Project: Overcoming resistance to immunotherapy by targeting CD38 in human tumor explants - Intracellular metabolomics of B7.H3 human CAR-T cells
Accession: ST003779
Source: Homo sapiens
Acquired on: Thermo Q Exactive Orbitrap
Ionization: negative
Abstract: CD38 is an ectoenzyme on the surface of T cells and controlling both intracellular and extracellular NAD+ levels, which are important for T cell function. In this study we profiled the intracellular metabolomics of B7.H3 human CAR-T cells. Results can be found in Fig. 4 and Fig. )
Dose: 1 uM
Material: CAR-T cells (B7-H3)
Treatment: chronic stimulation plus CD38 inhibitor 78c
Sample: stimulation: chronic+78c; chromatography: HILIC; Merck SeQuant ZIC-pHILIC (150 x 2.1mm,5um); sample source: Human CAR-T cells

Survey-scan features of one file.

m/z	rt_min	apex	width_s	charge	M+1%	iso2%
135.071	8.50	5.8e5	12	-	-	-
76.763	8.50	4.3e5	8	-	-	-
423.076	8.50	4.2e5	6	-	-	-
301.077	8.50	3.8e5	9	-	-	-
91.739	8.50	3.8e5	10	-	-	-
101.004	8.50	3.4e5	5	-	-	-
203.036	8.52	1.0e6	7	-	-	-
135.023	8.52	9.7e5	14	-	-	-
247.026	8.52	9.0e5	8	-	-	-
220.983	8.52	8.9e5	15	-	-	-
414.085	8.52	7.4e5	5	-	-	-
135.038	8.52	6.3e5	8	-	-	-
353.053	8.52	6.3e5	17	-	-	-
135.072	8.52	6.3e5	10	-	-	-
369.013	8.52	5.5e5	14	-	-	-
290.056	8.52	5.5e5	9	-	-	-
365.053	8.52	5.3e5	15	-	-	-
194.996	8.52	4.9e5	9	-	-	-
291.072	8.52	4.6e5	17	-	-	-
276.040	8.52	4.1e5	12	-	-	-
164.836	8.52	4.0e5	12	-	-	-
343.051	8.52	4.0e5	10	-	-	-
322.046	8.52	3.3e5	15	-	-	-
249.042	8.52	3.3e5	10	-	-	-
117.019	8.54	1.3e6	13	-	-	-
136.891	8.54	1.3e6	10	-	-	-
305.032	8.54	1.1e6	7	-	-	-
355.051	8.54	1.1e6	6	-	-	-
185.009	8.54	1.0e6	10	-	-	-
386.090	8.54	9.2e5	8	-	-	-
208.985	8.54	8.6e5	9	-	-	-
382.030	8.54	8.4e5	7	-	-	-
323.042	8.54	8.4e5	10	-	-	-
413.037	8.54	6.6e5	10	-	-	-
134.987	8.54	6.3e5	7	-	-	-
362.041	8.54	6.1e5	15	-	-	-
289.037	8.54	5.6e5	8	-	-	-
350.041	8.54	5.2e5	24	-	-	-
247.062	8.54	5.1e5	9	-	-	-
441.032	8.54	4.0e5	5	-	-	-
412.040	8.54	3.9e5	5	-	-	-
347.042	8.54	3.4e5	13	-	-	-
391.069	8.54	3.4e5	9	-	-	-
411.021	8.56	1.2e6	7	-	-	-
346.991	8.56	9.6e5	7	-	-	-
410.025	8.56	7.5e5	6	-	-	-
319.078	8.56	6.3e5	10	-	-	-
124.988	8.56	5.9e5	8	-	-	-
150.886	8.56	5.2e5	5	-	-	-
116.983	8.56	5.0e5	36	-	-	-
360.988	8.56	3.4e5	6	-	-	-
210.983	8.56	3.2e5	10	-	-	-
202.035	8.58	1.3e6	39	-	-	-
275.088	8.58	1.2e6	10	-	-	-
315.984	8.58	9.8e5	5	-	-	-
159.030	8.58	7.6e5	23	-	-	-
333.063	8.58	7.5e5	10	-	-	-
201.040	8.58	7.1e5	12	-	-	-
154.998	8.58	7.1e5	37	-	-	-
248.077	8.58	6.5e5	9	-	-	-
215.067	8.58	5.7e5	13	-	-	-
290.068	8.58	5.7e5	5	-	-	-
235.046	8.58	5.7e5	10	-	-	-
171.030	8.58	5.4e5	8	-	-	-
240.003	8.58	5.3e5	8	-	-	-
438.965	8.58	5.1e5	3	-	-	-
170.046	8.58	4.9e5	6	-	-	-
209.030	8.58	4.9e5	13	-	-	-
285.008	8.58	4.3e5	7	-	-	-
466.960	8.58	4.2e5	6	-	-	-
302.051	8.58	4.0e5	10	-	-	-
388.983	8.58	4.0e5	6	-	-	-
283.010	8.58	3.9e5	5	-	-	-
110.899	8.58	3.9e5	13	-	-	-
311.005	8.58	3.7e5	8	-	-	-
378.049	8.58	2.1e5	7	-	-	-
189.040	8.60	1.3e6	12	-	-	-
279.072	8.60	1.2e6	9	-	-	-
343.979	8.60	1.1e6	6	-	-	-
130.014	8.60	1.1e6	9	-	-	-
361.057	8.60	9.2e5	8	-	-	-
276.931	8.60	8.6e5	17	-	-	-
268.800	8.60	8.5e5	7	-	-	-
293.051	8.60	8.4e5	10	-	-	-
161.842	8.60	8.0e5	13	-	-	-
159.845	8.60	8.0e5	20	-	-	-
230.067	8.60	7.9e5	6	-	-	-
84.009	8.60	7.7e5	16	-	-	-
96.922	8.60	6.7e5	22	-	-	-
270.797	8.60	6.3e5	7	-	-	-
213.051	8.60	6.1e5	8	-	-	-
162.041	8.60	6.0e5	12	-	-	-
336.898	8.60	5.8e5	18	-	-	-
331.047	8.60	5.3e5	15	-	-	-
350.078	8.60	5.3e5	8	-	-	-
144.030	8.60	5.3e5	8	-	-	-
138.019	8.60	5.1e5	8	-	-	-
152.884	8.60	4.7e5	8	-	-	-
190.027	8.60	4.4e5	6	-	-	-
292.067	8.60	4.1e5	8	-	-	-
179.056	8.60	4.1e5	12	-	-	-
126.019	8.60	3.8e5	8	-	-	-
422.953	8.60	3.3e5	8	-	-	-
188.024	8.60	3.3e5	8	-	-	-
262.056	8.60	3.0e5	5	-	-	-
169.098	8.60	2.5e5	18	-	-	-
200.020	8.62	1.0e6	8	-	-	-
247.994	8.62	1.0e6	10	-	-	-
156.030	8.62	8.3e5	8	-	-	-
228.009	8.62	7.4e5	14	-	-	-
227.067	8.62	7.1e5	9	-	-	-
326.064	8.62	6.2e5	13	-	-	-
273.072	8.62	6.2e5	29	-	-	-
263.040	8.62	5.7e5	9	-	-	-
211.931	8.62	5.6e5	20	-	-	-
329.922	8.62	5.3e5	25	-	-	-
311.911	8.62	5.1e5	14	-	-	-
164.056	8.62	5.1e5	22	-	-	-
318.063	8.62	4.8e5	7	-	-	-
157.014	8.62	4.4e5	21	-	-	-
353.089	8.62	3.8e5	6	-	-	-
249.991	8.62	3.7e5	7	-	-	-
356.039	8.62	3.6e5	8	-	-	-
216.051	8.62	3.4e5	12	-	-	-
364.041	8.62	2.8e5	8	-	-	-
228.051	8.62	2.4e5	13	-	-	-
276.072	8.62	2.4e5	6	-	-	-
344.110	8.62	2.3e5	6	-	-	-
380.905	8.62	2.3e5	10	-	-	-
304.067	8.62	2.1e5	8	-	-	-
371.986	8.64	8.9e5	9	-	-	-
293.013	8.64	8.8e5	10	-	-	-
217.082	8.64	8.7e5	10	-	-	-
309.046	8.64	6.8e5	9	-	-	-
317.062	8.64	6.7e5	8	-	-	-
290.088	8.64	5.4e5	10	-	-	-
112.999	8.64	4.6e5	21	-	-	-
214.012	8.64	4.5e5	13	-	-	-
381.078	8.64	4.4e5	5	-	-	-
72.993	8.64	4.4e5	14	-	-	-
257.030	8.64	3.6e5	15	-	-	-
248.054	8.64	3.1e5	20	-	-	-
236.077	8.64	3.1e5	8	-	-	-
218.066	8.64	2.3e5	13	-	-	-
100.040	8.66	9.6e5	9	-	-	-
285.955	8.66	6.1e5	10	-	-	-
216.031	8.66	6.0e5	9	-	-	-
172.025	8.66	4.9e5	12	-	-	-
108.902	8.66	4.6e5	7	-	-	-
253.941	8.66	4.4e5	17	-	-	-
178.975	8.66	4.3e5	9	-	-	-
378.085	8.66	4.2e5	9	-	-	-
146.866	8.66	3.9e5	20	-	-	-
275.935	8.66	3.2e5	10	-	-	-
102.019	8.66	2.8e5	22	-	-	-
191.032	8.66	2.8e5	9	-	-	-
836.012	8.66	2.6e5	15	-	-	-
259.920	8.66	2.0e5	15	-	-	-
351.037	8.68	1.2e6	15	-	-	-
283.958	8.68	8.7e5	10	-	-	-
246.056	8.68	7.9e5	26	-	-	-
326.965	8.68	7.6e5	9	-	-	-
198.983	8.68	6.9e5	10	-	-	-
112.988	8.68	5.5e5	9	-	-	-
86.025	8.68	5.2e5	12	-	-	-
220.054	8.68	4.7e5	17	-	-	-
264.982	8.68	4.4e5	9	-	-	-
83.014	8.68	3.4e5	14	-	-	-
89.044	8.68	3.2e5	10	-	-	-
291.035	8.68	2.9e5	6	-	-	-
314.905	8.70	5.6e5	20	-	-	-
234.930	8.70	5.6e5	20	-	-	-
171.012	8.70	3.7e5	89	-	-	-
390.048	8.70	3.7e5	10	-	-	-
248.987	8.70	2.5e5	12	-	-	-
275.053	8.70	2.2e5	16	-	-	-
158.993	8.70	1.8e5	9	-	-	-
257.924	8.71	4.9e5	18	-	-	-
838.008	8.71	3.7e5	6	-	-	-
241.046	8.71	3.0e5	12	-	-	-
132.886	8.71	2.9e5	18	-	-	-
134.046	8.73	8.0e5	15	-	-	-
187.025	8.73	7.5e5	16	-	-	-
346.890	8.73	2.6e5	3	-	-	-
836.677	8.73	1.8e5	7	-	-	-
150.886	8.73	1.7e5	13	-	-	-
130.957	8.75	5.1e5	26	-	-	-
140.976	8.75	4.5e5	13	-	-	-
83.025	8.75	4.2e5	31	-	-	-
87.972	8.75	2.5e5	14	-	-	-
193.979	8.75	2.5e5	7	-	-	-
195.976	8.77	3.1e5	7	-	-	-
236.928	8.77	2.6e5	14	-	-	-
89.969	8.77	1.7e5	8	-	-	-
130.889	8.79	7.0e5	20	-	-	-
364.889	8.79	5.1e5	16	-	-	-
142.973	8.79	4.8e5	15	-	-	-
346.878	8.79	3.0e5	15	-	-	-
292.891	8.79	2.6e5	7	-	-	-
310.970	8.79	1.8e5	7	-	-	-
72.943	8.81	1.4e6	13	-	-	-
70.946	8.81	1.0e6	13	-	-	-
268.901	8.81	6.2e5	15	-	-	-
287.911	8.81	5.5e5	18	-	-	-
251.945	8.81	5.1e5	18	-	-	-
74.940	8.81	4.6e5	9	-	-	-
233.924	8.81	3.7e5	17	-	-	-
366.886	8.81	2.9e5	15	-	-	-
270.898	8.81	2.9e5	13	-	-	-
234.921	8.81	2.8e5	8	-	-	-
96.966	8.81	1.9e5	10	-	-	-
128.035	8.83	1.4e6	23	-	-	-
197.958	8.83	1.2e6	18	-	-	-
254.938	8.83	7.2e5	18	-	-	-
199.954	8.83	5.9e5	14	-	-	-
88.988	8.83	4.7e5	15	-	-	-
212.928	8.83	3.6e5	13	-	-	-
131.035	8.83	3.6e5	21	-	-	-
289.908	8.83	3.6e5	7	-	-	-
200.951	8.83	3.2e5	17	-	-	-
199.049	8.85	1.4e6	10	-	-	-
164.839	8.85	1.2e6	6	-	-	-
209.934	8.85	1.0e6	21	-	-	-
361.007	8.85	9.3e5	16	-	-	-
251.003	8.85	6.9e5	14	-	-	-
154.947	8.85	5.9e5	21	-	-	-
275.040	8.85	5.5e5	10	-	-	-
130.062	8.85	5.2e5	8	-	-	-
372.970	8.85	4.5e5	14	-	-	-
166.835	8.85	3.8e5	10	-	-	-
162.076	8.85	3.7e5	7	-	-	-
282.033	8.85	3.5e5	18	-	-	-
283.070	8.85	3.0e5	8	-	-	-
205.052	8.85	2.9e5	7	-	-	-
271.070	8.85	2.5e5	14	-	-	-
290.099	8.85	2.2e5	14	-	-	-
360.011	8.85	2.1e5	12	-	-	-
148.033	8.85	2.0e5	17	-	-	-
273.037	8.85	1.9e5	7	-	-	-
390.036	8.85	1.7e5	10	-	-	-
291.072	8.87	1.4e6	7	-	-	-
201.017	8.87	1.3e6	7	-	-	-
291.083	8.87	1.3e6	8	-	-	-
84.009	8.87	1.2e6	18	-	-	-
162.070	8.87	1.1e6	6	-	-	-
549.174	8.87	9.5e5	7	1	23	48
294.993	8.87	9.4e5	15	-	-	-
285.025	8.87	9.4e5	21	-	-	-
237.061	8.87	9.3e5	7	-	-	-
244.022	8.87	7.6e5	8	-	-	-
318.010	8.87	7.3e5	10	-	-	-
203.014	8.87	5.2e5	5	-	-	-
276.072	8.87	5.2e5	7	-	-	-
234.061	8.87	5.2e5	7	-	-	-
391.032	8.87	5.2e5	10	-	-	-
201.046	8.87	4.9e5	8	-	-	-
241.029	8.87	4.4e5	5	-	-	-
141.030	8.87	4.4e5	6	-	-	-
288.120	8.87	4.4e5	10	-	-	-
220.046	8.87	4.1e5	9	-	-	-
257.077	8.87	4.0e5	7	-	-	-
187.072	8.87	3.9e5	6	-	-	-
409.986	8.87	3.8e5	7	-	-	-
183.006	8.87	3.7e5	12	-	-	-
329.152	8.87	3.7e5	8	-	-	-
243.062	8.87	3.3e5	10	-	-	-
152.083	8.87	3.1e5	5	-	-	-
257.058	8.87	3.0e5	5	-	-	-
141.019	8.87	2.9e5	15	-	-	-
258.061	8.87	2.7e5	14	-	-	-
158.046	8.87	2.7e5	7	-	-	-
330.059	8.87	2.6e5	6	-	-	-
313.033	8.87	2.5e5	9	-	-	-
233.030	8.87	2.5e5	13	-	-	-
169.014	8.87	2.4e5	16	-	-	-
467.944	8.87	2.3e5	7	-	-	-
168.043	8.87	2.2e5	10	-	-	-
262.056	8.87	2.1e5	11	-	-	-
278.014	8.87	2.1e5	17	-	-	-
168.030	8.87	2.0e5	17	-	-	-
214.035	8.87	2.0e5	21	-	-	-
183.041	8.87	1.9e5	7	-	-	-
236.105	8.87	1.7e5	6	-	-	-
391.088	8.89	1.2e6	7	1	25	25
305.051	8.89	1.1e6	9	-	-	-
82.954	8.89	9.8e5	8	-	-	-
350.031	8.89	9.5e5	7	-	-	-
367.105	8.89	7.0e5	5	-	-	-
114.019	8.89	7.0e5	8	-	-	-
352.028	8.89	6.9e5	7	-	-	-
607.133	8.89	6.0e5	6	-	-	-
144.030	8.89	5.6e5	7	-	-	-
378.072	8.89	5.4e5	6	-	-	-
407.989	8.89	5.2e5	6	-	-	-
169.061	8.89	5.0e5	21	-	-	-
125.024	8.89	4.8e5	31	-	-	-
84.951	8.89	4.6e5	6	-	-	-
206.030	8.89	4.6e5	9	-	-	-
396.046	8.89	4.6e5	9	-	-	-
390.981	8.89	4.5e5	12	-	-	-
271.010	8.89	4.3e5	6	-	-	-
367.069	8.89	4.3e5	7	-	-	-
270.013	8.89	4.3e5	9	-	-	-
112.988	8.89	4.1e5	13	-	-	-
198.040	8.89	3.8e5	10	-	-	-
168.836	8.89	3.8e5	6	-	-	-
142.014	8.89	3.7e5	7	-	-	-
193.024	8.89	3.3e5	14	-	-	-
457.063	8.89	3.2e5	7	-	-	-
155.035	8.89	3.1e5	8	-	-	-
271.017	8.89	3.1e5	8	-	-	-
229.035	8.89	3.0e5	8	-	-	-
229.083	8.89	2.9e5	9	-	-	-
318.068	8.89	2.8e5	6	-	-	-
301.067	8.89	2.8e5	15	-	-	-
228.051	8.89	2.6e5	22	-	-	-
187.061	8.89	2.5e5	8	-	-	-
246.020	8.89	2.3e5	20	-	-	-
241.035	8.89	1.9e5	11	-	-	-
212.056	8.89	1.9e5	15	-	-	-
153.019	8.89	1.9e5	18	-	-	-
287.040	8.89	1.7e5	29	-	-	-
175.024	8.91	1.0e6	8	-	-	-
351.037	8.91	7.8e5	13	-	-	-
231.050	8.91	7.0e5	11	-	-	-
364.069	8.91	6.2e5	6	1	33	-
136.891	8.91	5.9e5	6	-	-	-
379.033	8.91	4.6e5	7	-	-	-
154.014	8.91	4.4e5	14	-	-	-
336.109	8.91	4.3e5	5	-	-	-
383.046	8.91	3.0e5	7	-	-	-
115.040	8.91	2.8e5	53	-	-	-
137.024	8.91	2.8e5	16	-	-	-
172.830	8.91	2.2e5	8	-	-	-
132.954	8.91	2.2e5	10	-	-	-
78.959	8.91	1.9e5	11	-	-	-
303.035	8.91	1.7e5	10	-	-	-
162.839	8.93	1.4e6	9	-	-	-
160.842	8.93	1.4e6	9	-	-	-
443.047	8.93	1.3e6	11	-	-	-
352.057	8.93	1.1e6	13	-	-	-
334.046	8.93	7.6e5	11	-	-	-
348.074	8.93	7.0e5	5	-	-	-
442.051	8.93	6.7e5	11	-	-	-
329.072	8.93	6.1e5	8	-	-	-
184.985	8.93	4.9e5	8	-	-	-
321.063	8.93	4.1e5	7	-	-	-
164.836	8.93	4.1e5	8	-	-	-
319.047	8.93	3.6e5	15	-	-	-
116.983	8.93	3.3e5	17	-	-	-
279.052	8.93	3.1e5	14	-	-	-
468.116	8.93	2.5e5	13	-	-	-
186.982	8.93	2.5e5	9	-	-	-
308.067	8.94	1.2e6	10	-	-	-
357.067	8.94	9.0e5	11	-	-	-
226.048	8.94	7.6e5	8	-	-	-
152.996	8.94	5.8e5	17	-	-	-
195.051	8.94	5.5e5	10	-	-	-
196.025	8.94	4.5e5	7	-	-	-
397.109	8.94	4.2e5	6	-	-	-
74.962	8.94	3.8e5	9	-	-	-
380.064	8.94	2.9e5	11	-	-	-
347.042	8.94	2.8e5	11	-	-	-
333.062	8.94	2.2e5	7	-	-	-
282.954	8.94	1.9e5	8	-	-	-
76.970	8.96	1.1e6	7	-	-	-
373.044	8.96	7.7e5	9	-	-	-
224.996	8.96	6.0e5	11	-	-	-
327.057	8.96	4.0e5	9	-	-	-
181.027	8.96	3.7e5	8	-	-	-
480.101	8.96	3.6e5	7	-	-	-
143.107	8.96	3.0e5	11	-	-	-
228.964	8.96	2.9e5	6	-	-	-
159.066	8.96	2.1e5	15	-	-	-
199.805	8.98	1.1e6	9	-	-	-
179.019	8.98	8.3e5	13	-	-	-
84.770	8.98	4.2e5	8	-	-	-
192.988	8.98	3.8e5	9	-	-	-
271.057	8.98	3.7e5	22	-	-	-
201.802	8.98	3.3e5	8	-	-	-
369.085	8.98	3.3e5	7	-	-	-
382.067	8.98	2.5e5	7	-	-	-
129.055	8.98	2.4e5	31	-	-	-
133.041	8.98	1.9e5	15	-	-	-
132.868	9.00	1.2e6	24	-	-	-
134.865	9.00	8.3e5	23	-	-	-
345.067	9.00	8.0e5	9	-	-	-
166.054	9.00	7.5e5	8	-	-	-
165.096	9.00	4.8e5	14	-	-	-
136.863	9.00	4.5e5	20	-	-	-
428.094	9.00	4.3e5	18	-	-	-
165.063	9.00	3.8e5	13	-	-	-
411.028	9.00	3.5e5	8	-	-	-
263.021	9.00	3.2e5	12	-	-	-
137.035	9.00	2.9e5	23	-	-	-
541.098	9.00	2.7e5	6	-	-	-
165.056	9.00	2.4e5	7	-	-	-
248.973	9.00	2.0e5	38	-	-	-
202.996	9.00	1.7e5	9	-	-	-
92.047	9.02	1.1e6	10	-	-	-
